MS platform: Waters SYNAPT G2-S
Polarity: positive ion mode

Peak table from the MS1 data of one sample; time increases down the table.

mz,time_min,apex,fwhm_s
279.865,6.88,2.6e2,8
102.013,6.89,5.8e2,2
280.094,6.89,5.9e2,16
735.755,6.89,5.9e2,8
130.966,6.89,5.3e2,19
125.986,6.89,3.3e2,17
459.277,6.89,3.2e2,13
506.956,6.89,1.6e2,5
111.968,6.89,1.6e2,10
624.632,6.94,3.5e2,12
766.387,6.94,3.2e2,6
194.117,6.96,3.3e2,11
520.330,6.97,4.0e2,6
126.971,7.06,5.9e2,11
780.587,7.06,4.3e2,3
190.932,7.09,5.3e2,13
126.959,11.41,4.7e2,58
215.888,11.44,5.0e2,54
892.827,11.57,5.6e2,21
118.065,11.67,4.8e2,30
182.961,11.70,4.3e2,45
521.324,11.70,4.1e2,13
209.152,11.73,4.3e2,27
140.994,11.73,4.1e2,30
584.308,11.82,5.9e2,13
623.313,11.82,5.7e2,27
88.004,11.82,3.9e2,23
225.111,11.85,6.1e2,28
733.495,11.85,4.4e2,9
760.455,11.85,3.7e2,19
547.473,11.89,3.5e2,19
357.236,11.89,2.8e2,15
479.269,11.98,5.1e2,23
313.233,11.98,4.8e2,17
584.326,11.98,4.5e2,34
96.961,11.98,3.9e2,42
815.553,11.98,3.5e2,13
383.277,11.98,2.9e2,23
358.200,12.01,4.9e2,9
177.090,12.01,3.8e2,19
91.505,12.01,2.5e2,13
428.335,12.04,4.6e2,13
271.153,12.04,3.5e2,13
255.229,12.07,3.7e2,15
121.028,12.11,5.5e2,21
219.173,12.11,5.5e2,25
799.552,12.14,6.0e2,19
790.559,12.14,5.9e2,38
228.267,12.14,4.0e2,19
479.338,12.14,2.4e2,23
439.338,12.20,5.4e2,46
801.569,12.20,5.0e2,25
913.653,12.20,3.5e2,19
255.172,12.20,2.9e2,25
955.648,12.23,6.3e2,13
643.547,12.23,3.9e2,35
397.266,12.23,3.8e2,31
645.542,12.23,3.5e2,33
799.560,12.26,5.0e2,13
181.121,12.26,4.3e2,31
745.496,12.26,3.8e2,15
818.356,12.26,3.8e2,49
102.954,12.26,3.6e2,25
813.533,12.26,3.2e2,19
579.434,12.26,2.9e2,11
327.075,12.30,5.9e2,42
277.214,12.30,4.7e2,45
937.657,12.30,4.5e2,15
945.691,12.30,4.5e2,27
851.625,12.30,3.7e2,19
735.532,12.30,3.1e2,21
746.517,12.33,5.5e2,21
149.132,12.33,4.0e2,19
279.230,12.33,3.2e2,15
455.336,12.33,2.3e2,15
810.549,12.36,5.7e2,19
884.666,12.36,5.7e2,15
660.535,12.36,5.0e2,23
802.558,12.36,4.8e2,34
635.377,12.36,3.8e2,17
548.470,12.36,3.6e2,29
591.348,12.36,3.1e2,17
787.577,12.42,5.7e2,11
766.524,12.42,5.4e2,17
465.342,12.42,5.4e2,9
505.350,12.42,4.0e2,25
105.070,12.42,3.1e2,15
801.536,12.45,5.8e2,15
675.579,12.45,3.8e2,31
981.667,12.45,3.8e2,23
109.101,12.45,3.2e2,36
842.608,12.45,3.1e2,13
482.367,12.49,5.6e2,32
898.677,12.49,5.1e2,34
676.524,12.49,4.8e2,13
975.683,12.49,3.2e2,17
209.190,12.49,3.1e2,19
817.595,12.49,3.0e2,11
815.586,12.52,5.9e2,19
326.214,12.52,5.5e2,30
801.583,12.52,5.1e2,17
817.542,12.52,4.4e2,15
803.598,12.52,3.6e2,15
270.278,12.55,5.9e2,10
773.518,12.55,5.9e2,15
914.665,12.55,5.5e2,31
593.515,12.55,5.2e2,19
265.252,12.55,4.9e2,40
502.372,12.55,4.7e2,15
523.468,12.55,4.7e2,21
883.698,12.55,4.4e2,40
883.598,12.55,4.4e2,25
791.574,12.55,4.2e2,21
938.663,12.55,4.0e2,11
745.554,12.59,4.0e2,13
218.153,12.59,3.5e2,23
951.644,12.64,6.1e2,15
780.628,12.64,5.0e2,25
273.220,12.64,3.9e2,23
827.564,12.64,3.5e2,19
868.579,12.68,6.3e2,27
759.572,12.68,6.1e2,25
851.592,12.68,5.7e2,27
457.271,12.68,5.1e2,36
896.664,12.68,4.6e2,13
468.377,12.68,4.4e2,11
969.723,12.68,4.0e2,17
797.613,12.71,6.0e2,25
930.643,12.71,6.0e2,44
759.547,12.71,5.7e2,30
801.519,12.71,5.2e2,21
839.583,12.71,5.0e2,13
944.704,12.71,4.0e2,15
788.605,12.71,3.8e2,29
974.672,12.74,5.7e2,23
799.607,12.74,5.7e2,17
777.557,12.74,4.8e2,40
719.527,12.74,4.7e2,21
812.621,12.74,3.6e2,36
746.558,12.74,3.5e2,25
493.351,12.78,4.6e2,28
761.523,12.78,4.5e2,17
732.538,12.78,4.5e2,14
855.569,12.78,4.4e2,42
705.476,12.78,4.2e2,36
853.555,12.83,5.6e2,12
165.991,12.83,5.3e2,31
114.102,12.83,4.9e2,18
143.980,12.83,4.5e2,27
718.528,12.87,5.6e2,22
759.523,12.87,5.4e2,18
671.557,12.87,5.4e2,48
833.578,12.87,5.4e2,23
762.579,12.87,5.3e2,12
523.469,12.87,5.1e2,20
194.139,12.87,4.7e2,27
145.954,12.87,4.5e2,19
807.650,12.87,4.2e2,23
148.086,12.90,6.0e2,37
126.959,12.90,5.9e2,39
967.625,12.90,5.4e2,41
78.999,12.90,5.0e2,14
801.615,12.94,6.1e2,44
811.619,12.94,6.1e2,25
703.460,12.94,5.2e2,29
439.376,12.94,5.2e2,23
167.128,12.94,5.0e2,23
181.107,12.94,4.6e2,18
845.590,12.97,5.3e2,14
945.724,12.97,4.9e2,16
745.593,13.00,6.1e2,31
644.592,13.00,5.5e2,21
839.594,13.00,5.2e2,19
911.605,13.00,4.0e2,21
182.961,13.06,4.3e2,19
818.355,13.06,3.9e2,21
180.124,13.09,6.4e2,27
747.571,13.09,5.4e2,14
97.076,13.09,4.7e2,18
943.660,13.09,4.5e2,14
827.615,13.13,6.0e2,12
865.685,13.13,5.7e2,27
757.495,13.13,5.7e2,21
621.541,13.13,5.1e2,20
929.665,13.13,5.0e2,39
911.662,13.16,6.3e2,20
537.164,13.16,6.3e2,18
719.517,13.16,5.0e2,14
791.532,13.16,4.3e2,14
710.203,13.20,6.2e2,10
871.597,13.20,6.1e2,14
595.409,13.20,5.8e2,23
101.964,13.20,5.4e2,58
915.619,13.20,5.3e2,19
797.545,13.29,5.5e2,33
103.955,13.29,5.1e2,52
182.961,13.29,4.8e2,17
833.578,13.32,5.5e2,27
981.703,13.36,6.2e2,19
814.587,13.36,4.9e2,25
